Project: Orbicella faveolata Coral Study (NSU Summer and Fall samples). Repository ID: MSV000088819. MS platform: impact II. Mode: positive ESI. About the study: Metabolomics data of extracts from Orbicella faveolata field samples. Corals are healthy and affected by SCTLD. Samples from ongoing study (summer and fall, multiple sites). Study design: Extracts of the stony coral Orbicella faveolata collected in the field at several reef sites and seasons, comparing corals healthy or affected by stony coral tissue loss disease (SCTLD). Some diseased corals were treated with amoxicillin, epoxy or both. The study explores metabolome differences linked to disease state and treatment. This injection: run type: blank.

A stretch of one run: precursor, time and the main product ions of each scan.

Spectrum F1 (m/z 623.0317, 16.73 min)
mz,intensity
623.0336,100
540.0068,81
393.9720,41
477.9898,41
558.0187,38
455.9886,33
413.9771,29
475.9957,28
125.9915,22
351.9588,21
415.9739,21
331.9529,21
289.9452,18
291.9404,14
373.9655,14
274.9337,12
290.9273,12

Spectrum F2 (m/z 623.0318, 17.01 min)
mz,intensity
623.0319,100
540.0059,89
477.9892,48
475.9967,45
393.9691,40
558.0158,34
455.9882,33
331.9542,31
413.9760,23
289.9457,20
415.9745,19
351.9596,19
125.9920,13

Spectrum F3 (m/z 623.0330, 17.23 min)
mz,intensity
623.0301,100
540.0082,82
393.9729,44
477.9899,40
413.9772,30
455.9900,30
475.9937,26
558.0173,26
331.9552,25
415.9713,23
351.9591,21
289.9426,19
269.9376,15
311.9484,15
125.9919,15

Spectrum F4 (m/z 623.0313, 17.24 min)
mz,intensity
623.0309,100
540.0059,79
477.9883,47
393.9698,46
475.9947,39
558.0180,31
455.9870,30
331.9543,26
413.9771,25
351.9599,16
269.9375,16
289.9439,15
333.9501,15
125.9902,14
415.9754,13

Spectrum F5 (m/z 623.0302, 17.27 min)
mz,intensity
623.0317,100
540.0067,68
477.9898,40
393.9716,34
558.0167,32
331.9544,25
455.9876,25
413.9791,24
475.9933,23
351.9632,20
415.9743,19
289.9435,16
269.9359,13

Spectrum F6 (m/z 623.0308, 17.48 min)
mz,intensity
623.0306,100
540.0073,84
393.9711,47
477.9897,43
455.9896,27
475.9949,26
413.9782,25
558.0155,22
415.9728,21
331.9527,20
125.9923,18
291.9401,16
289.9434,16
351.9615,13

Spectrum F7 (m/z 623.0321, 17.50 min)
mz,intensity
623.0308,100
540.0065,76
393.9724,35
477.9884,34
331.9540,29
558.0161,29
475.9936,27
455.9892,27
413.9772,21
415.9735,20
351.9609,16
125.9925,13
291.9381,13

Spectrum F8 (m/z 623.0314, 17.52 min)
mz,intensity
623.0309,100
540.0060,71
477.9905,56
393.9703,35
455.9888,29
475.9937,27
331.9537,26
413.9772,26
558.0156,26
351.9588,18
289.9427,16
269.9378,16
415.9712,15
290.9284,13

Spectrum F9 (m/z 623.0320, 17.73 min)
mz,intensity
623.0299,100
540.0045,79
393.9698,42
477.9898,35
331.9532,30
475.9937,28
558.0139,27
413.9770,20
455.9870,20
415.9742,19
289.9425,18
291.9371,13
290.9269,13

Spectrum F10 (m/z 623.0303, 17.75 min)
mz,intensity
623.0320,100
540.0062,80
477.9897,46
393.9719,35
475.9929,32
331.9542,25
455.9864,25
558.0157,23
413.9761,22
415.9728,21
269.9383,13

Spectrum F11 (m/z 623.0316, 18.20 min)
mz,intensity
623.0318,100
540.0068,76
393.9691,43
477.9901,42
475.9940,31
413.9774,30
558.0179,30
455.9879,29
331.9533,26
351.9611,25
415.9727,24
289.9423,17
353.9548,15
269.9354,14

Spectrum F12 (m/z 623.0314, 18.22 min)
mz,intensity
623.0322,100
540.0057,75
477.9893,49
393.9708,39
475.9953,38
455.9892,33
558.0185,27
331.9542,26
415.9741,22
413.9782,20
351.9596,18
289.9425,16
541.0116,14
353.9544,13

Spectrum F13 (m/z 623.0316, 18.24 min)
mz,intensity
623.0295,100
540.0059,73
393.9704,34
477.9886,30
455.9858,27
558.0164,25
331.9546,24
475.9910,24
413.9752,23
351.9589,16
289.9433,15
125.9915,11

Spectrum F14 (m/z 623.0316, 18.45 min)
mz,intensity
623.0311,100
540.0067,75
477.9913,42
393.9715,39
475.9959,31
455.9891,28
558.0167,27
331.9536,24
413.9777,24
351.9610,19
415.9726,17
290.9270,14
289.9446,14
352.9442,13

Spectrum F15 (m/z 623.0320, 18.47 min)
mz,intensity
623.0314,100
540.0060,76
477.9909,41
393.9715,38
475.9930,33
455.9883,28
558.0187,26
413.9792,25
331.9518,25
415.9713,19
269.9370,17
289.9426,16
125.9907,14
291.9387,13

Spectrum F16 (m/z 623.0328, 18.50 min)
mz,intensity
623.0325,100
540.0058,82
477.9900,42
393.9702,37
455.9871,31
475.9951,27
331.9536,24
558.0167,24
413.9768,22
415.9725,18
269.9363,16
289.9422,13
351.9606,13

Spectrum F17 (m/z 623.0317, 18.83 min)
mz,intensity
623.0301,100
540.0047,80
284.1827,45
477.9903,39
393.9693,32
331.9542,26
455.9872,22
415.9713,22
413.9774,22
558.0133,21
475.9941,21
125.9921,14

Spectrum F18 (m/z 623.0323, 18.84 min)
mz,intensity
623.0302,100
540.0055,69
477.9876,38
284.1824,32
331.9547,29
475.9945,28
558.0187,27
393.9709,27
455.9878,23
413.9771,23
351.9599,18

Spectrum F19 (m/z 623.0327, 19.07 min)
mz,intensity
623.0308,100
540.0062,74
393.9707,50
477.9897,39
558.0161,33
455.9884,33
331.9539,30
475.9935,29
413.9754,23
415.9714,23
125.9915,18
289.9443,18

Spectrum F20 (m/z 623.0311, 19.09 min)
mz,intensity
540.0073,100
623.0314,97
393.9704,52
477.9910,43
475.9937,36
331.9534,36
413.9784,35
455.9879,35
289.9444,34
558.0169,30
415.9727,26
269.9376,23
351.9601,20
125.9915,18
541.0076,16
290.9262,15
247.9333,14

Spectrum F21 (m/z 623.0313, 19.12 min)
mz,intensity
623.0318,100
540.0057,87
393.9714,51
477.9907,50
475.9957,43
455.9872,34
331.9551,28
558.0161,27
413.9770,25
415.9698,22
289.9415,20
351.9621,18
125.9910,15

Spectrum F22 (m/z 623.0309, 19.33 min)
mz,intensity
623.0306,100
540.0048,71
477.9895,39
393.9726,34
455.9867,34
475.9929,29
558.0182,27
413.9795,24
331.9546,21
415.9780,19
351.9593,16
289.9431,15
290.9263,15

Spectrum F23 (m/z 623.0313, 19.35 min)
mz,intensity
623.0320,100
540.0065,86
393.9703,45
475.9944,37
477.9888,34
558.0165,32
455.9888,30
413.9782,27
415.9726,23
331.9547,23
289.9435,19
351.9609,19
269.9393,16

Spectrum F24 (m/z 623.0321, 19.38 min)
mz,intensity
623.0323,100
540.0066,80
393.9718,32
455.9878,32
558.0182,29
477.9898,29
331.9555,26
475.9939,22
413.9773,21
415.9722,19
351.9604,19

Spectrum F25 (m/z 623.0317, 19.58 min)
mz,intensity
623.0303,100
540.0060,65
477.9878,38
393.9703,34
455.9871,29
475.9941,26
331.9540,24
413.9786,22
415.9732,21
351.9645,17
289.9440,16
558.0148,16
457.9825,13

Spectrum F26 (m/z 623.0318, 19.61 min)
mz,intensity
623.0320,100
540.0067,77
393.9709,36
477.9888,35
558.0159,30
475.9947,26
413.9759,24
455.9876,22
331.9553,22
415.9747,22
289.9422,17
353.9557,13
351.9590,13

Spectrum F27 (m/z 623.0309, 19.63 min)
mz,intensity
623.0314,100
540.0062,70
477.9892,53
393.9698,43
475.9926,29
558.0158,28
455.9883,25
413.9777,25
331.9536,24
289.9424,18
415.9730,17
125.9923,13

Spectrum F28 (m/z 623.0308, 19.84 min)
mz,intensity
623.0312,100
540.0067,64
477.9911,37
393.9711,32
475.9942,25
413.9769,25
558.0164,23
415.9725,20
331.9540,20
455.9872,19
289.9429,15
351.9627,15
541.0084,11
125.9918,11

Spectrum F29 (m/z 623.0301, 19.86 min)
mz,intensity
540.0054,100
623.0309,100
393.9698,55
477.9902,53
331.9538,41
558.0173,39
455.9875,37
351.9605,36
475.9943,35
413.9760,29
415.9745,26
289.9444,25
269.9365,23
125.9915,17
290.9290,17
373.9640,12
248.9803,12
168.0030,12

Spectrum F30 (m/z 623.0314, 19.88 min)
mz,intensity
623.0308,100
540.0060,67
393.9706,38
477.9898,38
455.9882,31
413.9770,28
475.9935,27
415.9708,26
558.0184,25
331.9559,20
289.9434,18

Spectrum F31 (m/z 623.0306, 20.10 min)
mz,intensity
623.0310,100
540.0070,88
393.9708,46
477.9897,38
455.9868,34
558.0162,33
331.9560,32
475.9954,30
413.9778,25
415.9732,23
351.9599,21
289.9442,17
269.9373,16

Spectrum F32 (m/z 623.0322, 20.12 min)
mz,intensity
623.0317,100
540.0081,91
477.9887,52
393.9701,42
475.9926,42
558.0181,36
331.9533,36
455.9868,32
415.9722,25
413.9775,25
289.9424,17
351.9594,16

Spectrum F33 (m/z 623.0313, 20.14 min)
mz,intensity
623.0312,100
540.0067,79
393.9706,42
477.9883,42
413.9767,29
558.0182,29
475.9930,27
331.9567,25
455.9895,24
415.9733,17
351.9611,16
311.9472,13
125.9918,12

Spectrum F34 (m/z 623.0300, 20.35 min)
mz,intensity
623.0311,100
540.0057,56
477.9924,30
393.9715,26
475.9959,24
558.0167,23
331.9534,21
455.9868,21
413.9767,18
415.9726,14
289.9424,12
125.9910,9

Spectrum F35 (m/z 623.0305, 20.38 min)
mz,intensity
623.0300,100
540.0079,76
477.9893,46
393.9702,34
475.9969,30
455.9882,25
331.9519,24
413.9760,23
558.0137,22
415.9726,21
289.9450,15
125.9910,11

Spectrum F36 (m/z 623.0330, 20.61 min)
mz,intensity
623.0319,100
540.0080,68
477.9896,49
393.9702,39
475.9923,31
331.9550,29
413.9760,29
455.9874,24

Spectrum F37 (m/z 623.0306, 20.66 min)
mz,intensity
623.0323,100
540.0065,80
477.9920,40
393.9726,37
558.0171,30
413.9759,29
475.9956,28
455.9879,28
289.9439,26
331.9555,22
415.9736,20
269.9372,19

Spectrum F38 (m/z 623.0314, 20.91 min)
mz,intensity
623.0316,100
540.0055,74
477.9887,39
393.9688,37
475.9928,31
413.9790,26

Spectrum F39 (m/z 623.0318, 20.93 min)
mz,intensity
623.0314,100
540.0074,72
477.9922,32
393.9699,30
331.9528,23
413.9777,23
475.9959,22
351.9597,19
269.9370,17

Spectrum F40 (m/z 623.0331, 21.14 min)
mz,intensity
623.0319,100
540.0082,64
393.9714,33
475.9963,32
477.9895,29
455.9872,29
331.9553,26

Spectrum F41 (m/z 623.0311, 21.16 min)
mz,intensity
623.0289,100
540.0049,85
393.9700,51
413.9752,34
558.0144,32
477.9884,31
475.9928,31
289.9418,23

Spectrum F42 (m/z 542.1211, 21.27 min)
mz,intensity
542.1223,100
89.0592,14
73.0469,13
283.0497,11
147.0655,10
301.0598,9

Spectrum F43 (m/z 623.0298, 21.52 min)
mz,intensity
623.0314,100
540.0089,90
393.9719,44
475.9934,41
477.9926,41
331.9550,38

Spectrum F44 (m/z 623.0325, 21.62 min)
mz,intensity
623.0329,100
540.0054,72
477.9902,34
393.9715,32
331.9548,25

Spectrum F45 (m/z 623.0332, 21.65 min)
mz,intensity
623.0307,100
540.0064,93
393.9712,67
477.9905,51
455.9883,45
475.9915,34

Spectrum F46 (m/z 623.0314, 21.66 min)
mz,intensity
623.0310,100
540.0062,68
477.9920,44
393.9710,42
455.9870,35
413.9776,33
331.9525,25
415.9719,24

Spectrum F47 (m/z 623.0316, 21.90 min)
mz,intensity
623.0319,100
540.0090,68
393.9710,41
477.9911,33
558.0165,25
455.9897,22
475.9954,21

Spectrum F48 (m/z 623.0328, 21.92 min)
mz,intensity
623.0307,100
540.0070,79
393.9726,45
558.0186,41
477.9890,40
331.9537,37
475.9935,35
455.9873,34
289.9431,24

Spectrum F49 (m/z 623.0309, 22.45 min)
mz,intensity
623.0311,100
540.0082,79
477.9892,47
393.9721,37
475.9933,35
413.9762,33
558.0164,33
331.9533,32
455.9880,27

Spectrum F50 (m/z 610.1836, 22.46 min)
mz,intensity
355.0702,100
73.0470,85
610.1830,83
285.0101,51
221.0843,49
299.0617,44
239.0956,39
266.9988,37
149.0448,36
281.0513,35
147.0655,32
356.0710,29
357.0685,18
400.9847,14
300.0621,11
418.9971,10
222.0842,10
167.0551,10
286.0104,8
267.9984,8
240.0965,7
282.0517,7
371.1007,6
268.9801,6
225.0429,6
74.0468,6
577.1224,5
301.0592,5

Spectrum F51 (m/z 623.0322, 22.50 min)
mz,intensity
623.0321,100
540.0052,74
393.9708,37
477.9875,36
475.9919,27
455.9869,24
331.9547,22
558.0139,21
125.9905,20
